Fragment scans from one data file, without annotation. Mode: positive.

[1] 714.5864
[427.3067,6]
[441.3193,21]
[551.4998,100]

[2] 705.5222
[414.2796,13]
[441.3198,45]
[495.2734,21]
[551.5018,100]
[705.5183,11]

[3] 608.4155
[377.3200,100]

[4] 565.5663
[299.3054,100]
[327.3306,53]

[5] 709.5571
[427.3113,1]
[495.2648,9]
[709.5585,100]

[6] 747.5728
[207.0304,13]
[221.0835,20]
[266.9988,4]
[281.0515,100]
[326.9646,8]
[341.0170,54]
[343.0125,7]
[355.0684,16]
[415.0346,36]
[416.0398,4]
[429.0856,20]
[734.5554,4]
[747.5698,6]
[747.5817,3]

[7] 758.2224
[207.0304,13]
[221.0835,20]
[266.9988,5]
[281.0515,100]
[326.9646,9]
[341.0170,54]
[343.0125,7]
[355.0684,17]
[415.0346,36]
[416.0398,4]
[429.0856,22]

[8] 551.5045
[550.6306,100]
[550.6894,1]
[551.5027,2]

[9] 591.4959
[591.4966,100]

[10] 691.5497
[385.2945,1]
[413.3238,1]
[651.5576,1]
[691.5504,100]

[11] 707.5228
[313.2721,4]
[607.3905,100]
[608.3893,6]

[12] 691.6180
[385.2945,86]
[651.5576,68]
[691.6189,100]

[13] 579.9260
[301.1395,100]

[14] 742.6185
[469.3489,20]
[552.5090,7]
[733.5588,100]

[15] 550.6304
[550.6307,100]

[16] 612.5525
[313.2693,89]
[339.2873,100]
[340.2931,9]
[577.5110,32]
[577.5219,14]
[578.5215,21]

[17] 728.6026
[469.3487,35]
[495.2647,39]
[551.3271,87]
[565.5157,47]
[685.4318,100]
[719.5535,26]

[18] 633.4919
[411.3481,100]
[603.5407,45]

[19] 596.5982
[311.2966,5]
[596.5956,100]

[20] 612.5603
[313.2743,10]
[339.2869,100]
[577.5123,15]
[577.5224,7]

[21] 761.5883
[483.3622,19]
[552.5024,1]
[691.5577,1]
[761.5798,100]

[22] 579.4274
[301.1407,100]
[301.1491,13]

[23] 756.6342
[483.3678,100]
[485.3633,3]
[551.5087,35]

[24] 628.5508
[383.3127,2]
[411.3437,100]
[439.3793,13]

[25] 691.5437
[441.3251,6]
[495.2548,40]
[551.5070,18]
[565.5253,11]
[607.3920,100]
[687.4406,6]

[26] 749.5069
[483.3660,9]
[551.5000,4]
[691.5434,100]
[691.5585,44]

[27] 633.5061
[411.3444,52]
[467.4175,4]
[633.5018,100]

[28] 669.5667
[301.1378,48]
[385.2923,100]
[413.3265,57]
[414.2599,6]
[414.2707,8]
[414.3309,5]

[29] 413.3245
[301.1394,16]
[413.3234,100]

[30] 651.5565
[312.2981,100]

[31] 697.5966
[301.1396,100]
[413.3268,92]

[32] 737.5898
[551.3257,7]
[731.5821,1]
[737.5914,100]

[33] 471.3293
[471.3298,100]

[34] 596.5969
[283.2617,3]
[596.5991,100]

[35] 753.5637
[483.3657,14]
[691.5491,100]
[747.6091,5]

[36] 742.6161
[733.5536,100]
[734.5601,6]
[737.5811,14]
[737.5945,23]

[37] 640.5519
[633.4965,100]
[634.5095,41]

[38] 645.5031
[645.5051,100]

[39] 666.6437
[283.2632,100]
[495.2638,76]
[551.3267,84]
[552.3393,4]

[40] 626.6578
[622.6116,15]
[626.6590,100]

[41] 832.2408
[207.0307,8]
[221.0840,54]
[266.9986,19]
[281.0514,81]
[282.0469,19]
[341.0166,50]
[355.0701,100]
[400.9841,7]
[415.0365,21]

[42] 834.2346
[281.0489,48]
[355.0705,100]
[357.0652,14]

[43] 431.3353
[413.3227,100]
[414.3278,8]

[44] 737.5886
[453.3167,2]
[737.5875,100]

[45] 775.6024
[383.2047,7]
[483.3667,16]
[579.5261,8]
[579.5397,2]
[775.6042,100]

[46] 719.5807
[413.3216,4]
[719.5809,100]

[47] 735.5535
[608.3991,19]
[722.5853,100]

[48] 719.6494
[413.3246,100]
[551.3218,28]
[719.6485,49]

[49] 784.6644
[483.3694,15]
[579.5405,68]
[775.6005,100]

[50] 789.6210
[414.2726,9]
[483.3694,4]
[579.5405,18]
[789.6169,100]

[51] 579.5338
[302.1427,4]
[579.5366,100]

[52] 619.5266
[579.5372,3]
[619.5265,100]

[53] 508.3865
[191.1806,58]
[239.1472,52]
[283.1739,100]

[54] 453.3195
[413.3234,3]
[453.3194,100]

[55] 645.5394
[645.5439,100]

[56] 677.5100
[413.2681,100]

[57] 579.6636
[301.1399,100]
[302.1453,10]
[568.5643,25]
[579.6688,31]

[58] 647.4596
[411.3487,1]
[439.3771,12]
[440.3824,1]
[441.2931,4]
[467.4077,1]
[647.4599,100]

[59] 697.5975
[413.3242,100]
[414.3279,8]

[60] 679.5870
[608.3952,100]

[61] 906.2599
[207.0311,13]
[208.0330,2]
[221.0836,44]
[222.0887,3]
[266.9976,18]
[281.0508,43]
[341.0166,100]
[342.0143,28]
[343.0043,4]
[355.0694,69]
[400.9824,3]
[415.0329,6]
[429.0873,20]

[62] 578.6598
[568.5645,13]
[578.6514,74]
[578.6652,100]

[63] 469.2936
[469.2888,100]

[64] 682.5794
[301.1420,29]
[377.3181,34]
[413.2645,100]

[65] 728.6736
[551.3282,100]
[685.4346,91]
[721.5818,42]

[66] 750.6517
[750.6478,100]
[750.6606,78]

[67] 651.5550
[646.6072,3]
[647.4587,100]

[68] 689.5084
[301.1414,34]
[311.2962,4]
[413.2623,100]
[414.2775,6]

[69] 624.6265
[581.2428,21]
[624.6255,100]

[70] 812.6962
[413.2661,100]
[511.4004,6]
[607.5655,5]

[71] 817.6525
[511.4026,20]
[607.5660,10]
[817.6472,100]

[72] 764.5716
[761.5901,100]

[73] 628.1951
[223.0635,11]
[281.0481,3]
[341.0207,13]
[355.0700,100]
[356.0674,16]

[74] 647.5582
[551.3337,1]
[647.5533,100]

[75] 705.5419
[415.2727,2]
[551.3257,100]

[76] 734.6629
[685.4333,4]
[734.6644,100]

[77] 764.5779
[383.1994,100]

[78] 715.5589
[377.3181,65]
[433.3063,94]
[551.3301,100]
[685.4307,10]

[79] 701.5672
[302.1399,5]
[415.2737,12]
[701.5682,100]

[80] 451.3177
[441.2911,6]
[451.3142,100]
[451.3225,82]

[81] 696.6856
[302.1397,5]
[413.2653,100]

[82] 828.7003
[818.6552,100]

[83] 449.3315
[414.2703,100]

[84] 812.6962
[414.2695,100]

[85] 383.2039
[383.2042,100]

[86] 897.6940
[595.4725,18]
[597.4854,45]
[598.4940,4]
[617.4490,5]
[619.4662,13]
[620.4703,2]
[897.6880,100]

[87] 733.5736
[551.4972,23]
[607.3953,88]
[685.4236,100]

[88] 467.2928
[415.2701,25]
[467.2907,100]

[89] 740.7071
[310.3128,100]
[413.2677,35]
[439.3854,11]
[722.7038,10]

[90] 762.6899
[413.2684,6]
[762.6945,100]

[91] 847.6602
[843.6982,100]
